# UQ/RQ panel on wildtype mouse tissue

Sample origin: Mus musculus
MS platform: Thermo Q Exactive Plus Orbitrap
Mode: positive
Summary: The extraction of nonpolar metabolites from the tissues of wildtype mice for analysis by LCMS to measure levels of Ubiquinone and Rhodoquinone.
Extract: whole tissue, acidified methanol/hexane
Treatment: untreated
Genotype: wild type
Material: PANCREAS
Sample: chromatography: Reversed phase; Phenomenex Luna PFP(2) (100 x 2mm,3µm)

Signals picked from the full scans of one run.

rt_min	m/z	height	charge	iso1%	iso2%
9.54	817.448	2.4e4	-	-	-
9.54	923.764	2.0e4	-	-	-
9.54	677.483	1.5e4	-	-	-
9.54	751.527	1.6e4	-	-	-
9.54	787.613	2.5e4	-	-	-
9.55	737.550	2.1e4	-	-	-
9.55	631.553	1.6e4	-	-	-
9.55	658.510	1.6e4	-	-	-
9.55	614.490	1.6e4	-	-	-
9.56	912.704	1.8e4	-	-	-
9.56	702.537	1.5e4	1	52	-
9.57	913.719	2.4e4	-	-	-
9.57	936.715	1.6e4	-	-	-
9.57	934.705	1.5e4	-	-	-
9.57	710.513	1.5e4	-	-	-
9.57	898.739	1.5e4	-	-	-
9.57	635.463	1.9e4	-	-	-
9.58	633.455	1.5e4	-	-	-
9.58	677.477	1.5e4	-	-	-
9.59	907.672	2.8e4	-	-	-
9.59	817.473	1.9e4	1	54	-
9.59	905.633	1.8e4	-	-	-
9.59	922.747	2.7e4	-	-	-
9.59	883.681	2.6e4	-	-	-
9.59	898.753	2.1e4	-	-	-
9.59	785.593	1.8e4	-	-	-
9.59	868.705	1.8e4	-	-	-
9.59	631.545	1.7e4	-	-	-
9.59	924.772	1.7e4	-	-	-
9.59	967.655	1.5e4	-	-	-
9.60	649.442	1.6e4	1	52	-
9.60	905.616	1.8e4	-	-	-
9.60	658.508	1.6e4	-	-	-
9.60	819.598	1.5e4	-	-	-
9.61	632.644	1.6e4	1	49	-
9.61	886.704	1.5e4	-	-	-
9.62	658.512	1.6e4	-	-	-
9.62	640.590	1.6e4	-	-	-
9.64	605.420	1.7e4	-	-	-
9.64	688.524	1.9e4	-	-	-
9.64	638.617	1.6e4	-	-	-
9.64	632.645	1.7e4	-	-	-
9.65	871.726	1.7e4	-	-	-
9.65	924.769	1.6e4	-	-	-
9.65	614.490	1.7e4	-	-	-
9.66	811.606	1.5e4	-	-	-
9.66	817.471	1.6e4	-	-	-
9.67	686.410	2.4e4	-	-	-
9.67	933.691	2.1e4	-	-	-
9.67	939.742	1.5e4	-	-	-
9.68	631.545	1.8e4	-	-	-
9.68	819.591	1.6e4	1	58	-
9.69	871.727	1.5e4	-	-	-
9.69	660.492	1.7e4	-	-	-
9.69	865.680	1.5e4	-	-	-
9.70	608.390	2.4e4	-	-	-
9.70	828.557	1.7e4	-	-	-
9.70	832.587	4.7e4	-	-	-
9.70	679.481	2.2e4	-	-	-
9.70	638.661	3.5e4	1	44	-
9.70	838.633	3.1e4	-	-	-
9.70	807.437	1.5e4	-	-	-
9.70	751.542	3.4e4	-	-	-
9.70	913.529	3.4e4	-	-	-
9.70	843.668	3.1e4	-	-	-
9.70	791.018	2.5e4	-	-	-
9.70	910.517	2.0e4	-	-	-
9.70	822.591	2.0e4	-	-	-
9.71	814.519	4.9e4	-	-	-
9.71	836.630	4.5e4	-	-	-
9.71	794.013	2.7e4	-	-	-
9.71	743.553	2.5e4	-	-	-
9.71	763.501	2.4e4	-	-	-
9.71	792.015	2.1e4	-	-	-
9.71	870.707	1.9e4	-	-	-
9.71	841.459	4.5e4	2	74	-
9.71	844.450	4.2e4	-	-	-
9.71	809.468	4.2e4	-	-	-
9.71	835.463	4.0e4	-	-	-
9.71	758.464	4.0e4	-	-	-
9.71	838.466	3.9e4	-	-	-
9.71	980.369	3.9e4	1	74	-
9.71	811.471	3.8e4	-	-	-
9.71	817.458	3.7e4	1	63	-
9.71	928.770	3.5e4	-	-	-
9.71	927.530	3.4e4	-	-	-
9.71	610.741	2.5e4	-	-	-
9.71	788.023	1.6e4	-	-	-
9.71	850.471	4.6e4	-	-	-
9.71	899.497	4.4e4	-	-	-
9.71	958.397	3.5e4	-	-	-
9.71	832.611	3.4e4	1	66	-
9.71	961.395	3.3e4	1	64	-
9.71	794.435	3.1e4	-	-	-
9.71	900.512	3.0e4	-	-	-
9.71	844.693	2.9e4	-	-	-
9.71	795.024	2.8e4	-	-	-
9.71	785.012	2.7e4	-	-	-
9.71	779.975	2.5e4	-	-	-
9.71	871.012	2.5e4	-	-	-
9.71	988.395	2.4e4	-	-	-
9.71	940.398	2.3e4	-	-	-
9.71	625.392	2.3e4	-	-	-
9.71	866.979	2.2e4	-	-	-
9.71	613.618	2.1e4	-	-	-
9.71	832.987	2.0e4	-	-	-
9.71	991.411	1.6e4	-	-	-
9.71	809.444	4.7e4	-	-	-
9.71	890.522	4.5e4	1	80	-
9.71	950.396	4.5e4	1	55	-
9.71	884.487	4.2e4	-	-	-
9.71	789.508	3.7e4	-	-	-
9.71	782.990	3.3e4	-	-	-
9.71	648.679	2.7e4	1	59	-
9.71	968.397	2.7e4	-	-	-
9.71	808.461	2.6e4	-	-	-
9.71	839.640	2.5e4	-	-	-
9.71	983.406	2.2e4	-	-	-
9.71	926.958	2.1e4	-	-	-
9.71	606.784	2.1e4	-	-	-
9.72	755.571	4.9e4	-	-	-
9.72	797.425	4.5e4	-	-	-
9.72	884.498	4.5e4	-	-	-
9.72	632.776	4.2e4	-	-	-
9.72	950.387	3.6e4	-	-	-
9.72	908.502	3.1e4	-	-	-
9.72	731.581	2.8e4	-	-	-
9.72	820.585	2.7e4	-	-	-
9.72	800.629	2.6e4	-	-	-
9.72	806.023	2.0e4	-	-	-
9.72	876.993	2.0e4	-	-	-
9.72	608.652	2.0e4	-	-	-
9.72	622.742	1.9e4	-	-	-
9.72	612.711	1.9e4	-	-	-
9.72	633.770	1.8e4	-	-	-
9.72	618.659	1.8e4	-	-	-
9.72	615.584	1.7e4	-	-	-
9.72	976.405	4.0e4	-	-	-
9.72	878.482	3.7e4	-	-	-
9.72	631.778	3.4e4	-	-	-
9.72	844.984	3.1e4	-	-	-
9.72	949.405	2.1e4	-	-	-
9.72	731.420	2.0e4	-	-	-
9.72	658.700	1.9e4	-	-	-
9.72	771.443	1.9e4	-	-	-
9.72	608.153	1.6e4	-	-	-
9.72	619.310	3.3e4	-	-	-
9.72	792.026	2.0e4	-	-	-
9.72	822.968	1.9e4	-	-	-
9.72	630.774	1.9e4	-	-	-
9.72	943.945	1.8e4	-	-	-
9.72	621.741	1.8e4	-	-	-
9.72	656.987	1.6e4	-	-	-
9.72	975.407	2.9e4	-	-	-
9.72	663.337	2.7e4	-	-	-
9.72	860.002	2.1e4	-	-	-
9.72	707.366	1.9e4	-	-	-
9.73	915.457	3.4e4	-	-	-
9.73	720.564	3.2e4	-	-	-
9.73	881.985	2.4e4	-	-	-
9.73	657.987	1.8e4	-	-	-
9.73	814.960	1.7e4	-	-	-
9.73	698.406	1.6e4	-	-	-
9.73	604.768	1.6e4	-	-	-
9.73	929.779	1.5e4	-	-	-
9.73	875.494	4.7e4	-	-	-
9.73	871.479	4.7e4	-	-	-
9.73	732.418	3.9e4	1	64	-
9.73	897.487	3.6e4	-	-	-
9.73	862.984	3.1e4	-	-	-
9.73	954.393	3.0e4	-	-	-
9.73	921.374	2.9e4	-	-	-
9.73	972.399	2.8e4	-	-	-
9.73	957.400	2.7e4	-	-	-
9.73	966.413	2.3e4	-	-	-
9.73	996.408	2.2e4	-	-	-
9.73	903.960	1.9e4	-	-	-
9.73	993.405	1.7e4	-	-	-
9.73	842.972	3.8e4	-	-	-
9.73	821.933	3.8e4	-	-	-
9.73	923.486	3.8e4	-	-	-
9.73	844.996	3.7e4	1	86	-
9.73	810.482	3.1e4	-	-	-
9.73	870.993	3.0e4	-	-	-
9.73	865.004	3.0e4	-	-	-
9.73	973.413	3.0e4	-	-	-
9.73	780.997	2.8e4	-	-	-
9.73	989.408	2.7e4	-	-	-
9.73	858.990	2.7e4	-	-	-
9.73	835.978	2.6e4	-	-	-
9.73	928.387	2.6e4	-	-	-
9.73	924.940	2.6e4	-	-	-
9.73	808.467	2.6e4	-	-	-
9.73	910.952	2.5e4	1	92	-
9.73	814.981	2.3e4	-	-	-
9.73	889.970	2.2e4	-	-	-
9.73	905.974	2.1e4	-	-	-
9.73	986.423	2.1e4	-	-	-
9.73	997.398	2.1e4	-	-	-
9.73	909.962	1.9e4	-	-	-
9.73	951.390	4.9e4	-	-	-
9.73	834.953	3.9e4	2	107	-
9.73	823.958	3.6e4	-	-	-
9.73	981.388	3.6e4	-	-	-
9.73	960.374	3.5e4	1	79	70
9.73	825.960	3.4e4	1	70	-
9.73	829.969	3.2e4	-	-	-
9.73	967.392	3.2e4	-	-	-
9.73	860.991	3.1e4	-	-	-
9.73	927.519	2.6e4	-	-	-
9.73	959.396	2.5e4	-	-	-
9.73	888.986	2.4e4	-	-	-
9.73	890.973	2.2e4	-	-	-
9.73	798.443	2.1e4	-	-	-
9.73	991.412	2.0e4	-	-	-
9.74	841.967	4.3e4	-	-	-
9.74	969.369	4.2e4	-	-	-
9.74	818.451	4.2e4	1	57	-
9.74	863.981	3.9e4	-	-	-
9.74	853.979	3.9e4	-	-	-
9.74	932.439	3.7e4	-	-	-
9.74	811.963	3.3e4	-	-	-
9.74	822.952	3.1e4	-	-	-
9.74	832.966	3.0e4	-	-	-
9.74	904.474	2.9e4	-	-	-
9.74	820.936	2.9e4	-	-	-
9.74	955.394	2.7e4	-	-	-
9.74	919.946	2.6e4	1	93	-
9.74	878.994	2.6e4	-	-	-
9.74	953.411	2.6e4	-	-	-
9.74	906.961	2.3e4	-	-	-
9.74	966.401	2.3e4	-	-	-
9.74	964.400	2.2e4	-	-	-
9.74	915.956	2.2e4	-	-	-
9.74	933.946	2.2e4	-	-	-
9.74	807.450	2.1e4	-	-	-
9.74	630.555	1.9e4	-	-	-
9.74	804.467	4.9e4	-	-	-
9.74	843.978	4.5e4	-	-	-
9.74	868.985	4.2e4	-	-	-
9.74	793.499	4.1e4	-	-	-
9.74	847.973	3.8e4	1	85	101
9.74	815.554	3.7e4	-	-	-
9.74	900.502	3.7e4	-	-	-
9.74	898.490	3.6e4	-	-	-
9.74	883.980	3.5e4	-	-	-
9.74	796.018	3.4e4	-	-	-
9.74	928.778	3.3e4	-	-	-
9.74	600.503	3.0e4	-	-	-
9.74	799.451	2.4e4	-	-	-
9.74	948.401	2.4e4	-	-	-
9.74	909.946	2.3e4	-	-	-
9.74	854.982	4.2e4	-	-	-
9.74	833.968	4.2e4	2	138	-
9.74	873.485	3.8e4	-	-	-
9.74	836.961	3.7e4	-	-	-
9.74	864.987	3.6e4	-	-	-
9.74	856.973	3.6e4	-	-	-
9.74	841.957	3.3e4	-	-	-
9.74	837.953	3.3e4	-	-	-
9.74	977.406	2.9e4	-	-	-
9.74	880.971	2.8e4	-	-	-
9.74	914.442	2.4e4	-	-	-
9.74	632.637	1.9e4	-	-	-
9.74	778.014	1.8e4	-	-	-
9.74	818.968	1.5e4	-	-	-
9.74	899.503	3.9e4	-	-	-
9.74	795.433	3.6e4	-	-	-
9.74	839.953	3.6e4	2	129	-
9.74	612.607	3.2e4	-	-	-
9.74	891.971	3.2e4	-	-	-
9.74	851.965	3.1e4	-	-	-
9.74	771.989	2.8e4	-	-	-
9.74	830.965	2.6e4	-	-	-
9.74	950.557	2.2e4	-	-	-
9.74	770.992	1.9e4	-	-	-
9.74	927.944	1.8e4	-	-	-
9.74	614.635	1.8e4	-	-	-
9.75	840.969	4.4e4	-	-	-
9.75	817.439	3.4e4	-	-	-
9.75	866.983	2.9e4	-	-	-
9.75	843.669	2.8e4	-	-	-
9.75	830.978	2.7e4	-	-	-
9.75	849.962	3.7e4	-	-	-
9.75	839.967	3.3e4	-	-	-
9.75	803.017	3.1e4	-	-	-
9.75	828.980	2.6e4	-	-	-
9.75	775.511	2.6e4	2	123	-
9.75	980.391	2.0e4	-	-	-
9.75	770.011	1.5e4	-	-	-
9.75	876.488	4.8e4	-	-	-
9.75	736.588	4.6e4	-	-	-
9.75	797.006	3.9e4	-	-	-
9.75	760.471	3.4e4	-	-	-
9.75	784.980	3.2e4	-	-	-
9.75	902.494	3.2e4	-	-	-
9.75	846.956	2.9e4	-	-	-
9.75	919.490	2.9e4	-	-	-
9.75	851.985	2.7e4	-	-	-
9.75	800.635	2.5e4	-	-	-
9.75	873.472	4.2e4	-	-	-
9.75	821.944	3.7e4	-	-	-
9.75	790.019	3.6e4	-	-	-
9.75	791.016	3.3e4	-	-	-
9.75	905.467	3.3e4	-	-	-
9.75	879.984	2.6e4	-	-	-
9.75	884.978	2.0e4	-	-	-
9.75	786.017	1.9e4	-	-	-
9.76	918.465	4.5e4	-	-	-
9.76	795.029	3.3e4	-	-	-
9.76	832.447	3.3e4	-	-	-
9.76	805.032	2.8e4	-	-	-
9.76	797.448	2.7e4	-	-	-
9.76	910.528	2.7e4	-	-	-
9.76	859.982	2.1e4	-	-	-
9.76	877.982	2.0e4	-	-	-
9.76	764.749	3.9e4	-	-	-
9.76	755.572	2.8e4	-	-	-
9.76	831.431	2.7e4	-	-	-
9.76	861.971	2.4e4	-	-	-
9.76	837.967	2.3e4	-	-	-
9.76	774.018	2.3e4	-	-	-
9.76	812.951	1.9e4	-	-	-
9.76	763.995	1.8e4	-	-	-
9.76	672.508	1.6e4	1	69	-
9.76	923.506	3.1e4	-	-	-
9.76	865.993	2.9e4	-	-	-
9.76	873.980	2.8e4	-	-	-
9.76	908.498	2.7e4	-	-	-
9.76	844.672	2.5e4	-	-	-
9.76	845.981	2.4e4	-	-	-
9.76	781.001	2.4e4	-	-	-
9.76	787.015	2.3e4	-	-	-
9.76	808.017	2.1e4	-	-	-
9.76	807.009	2.0e4	-	-	-
9.76	924.490	2.0e4	-	-	-
9.76	963.553	1.9e4	-	-	-
9.76	830.983	1.8e4	-	-	-
9.76	798.012	1.6e4	-	-	-
9.76	721.569	1.6e4	-	-	-
9.76	842.685	4.4e4	-	-	-
9.76	774.510	4.0e4	-	-	-
9.76	783.001	2.6e4	-	-	-
9.76	846.982	2.1e4	-	-	-
9.77	882.475	4.5e4	-	-	-
9.77	804.568	3.5e4	-	-	-
9.77	858.982	2.1e4	-	-	-
9.77	818.424	3.8e4	-	-	-
9.77	890.464	3.7e4	-	-	-
9.77	832.607	3.6e4	-	-	-
9.77	901.494	3.5e4	-	-	-
9.77	798.584	2.7e4	-	-	-
9.77	853.998	2.3e4	-	-	-
9.77	789.016	2.2e4	-	-	-
9.77	762.997	2.2e4	-	-	-
9.77	843.438	3.5e4	-	-	-
9.77	844.996	3.2e4	-	-	-
9.77	696.507	3.0e4	-	-	-
9.77	841.992	2.8e4	-	-	-
9.77	867.981	2.0e4	-	-	-
9.77	912.578	1.9e4	-	-	-
9.77	678.225	1.7e4	-	-	-
9.77	897.484	4.8e4	-	-	-
9.77	719.542	4.6e4	-	-	-
9.77	726.524	4.5e4	1	36	-
9.77	928.578	3.7e4	-	-	-
9.77	905.596	3.0e4	-	-	-
9.77	921.512	2.8e4	-	-	-
9.77	791.997	2.8e4	-	-	-
9.77	832.464	2.6e4	-	-	-
9.77	870.982	2.0e4	-	-	-
9.77	771.986	1.9e4	-	-	-
9.77	764.981	1.8e4	-	-	-
9.77	777.017	1.8e4	-	-	-
9.77	801.031	1.7e4	-	-	-
9.77	658.254	1.5e4	-	-	-
9.78	886.559	4.9e4	-	-	-
9.78	852.473	4.7e4	-	-	-
9.78	920.486	2.9e4	-	-	-
9.78	802.025	2.5e4	-	-	-
9.78	706.541	2.4e4	-	-	-
9.78	881.982	2.2e4	-	-	-
9.78	850.987	2.0e4	-	-	-
9.78	677.225	1.5e4	-	-	-
9.78	840.982	2.5e4	-	-	-
9.78	790.017	2.0e4	-	-	-
9.78	841.597	4.0e4	-	-	-
9.78	804.994	2.8e4	-	-	-
9.78	826.472	2.4e4	-	-	-
9.78	833.600	2.0e4	-	-	-
9.78	685.389	1.7e4	-	-	-
9.78	884.533	3.5e4	-	-	-
9.78	696.498	3.0e4	-	-	-
9.78	707.364	1.6e4	-	-	-
9.79	803.493	3.8e4	-	-	-
9.79	774.601	3.6e4	-	-	-
9.79	971.429	3.1e4	-	-	-
9.79	791.970	3.1e4	-	-	-
9.79	903.529	2.6e4	-	-	-
9.79	676.511	2.6e4	-	-	-
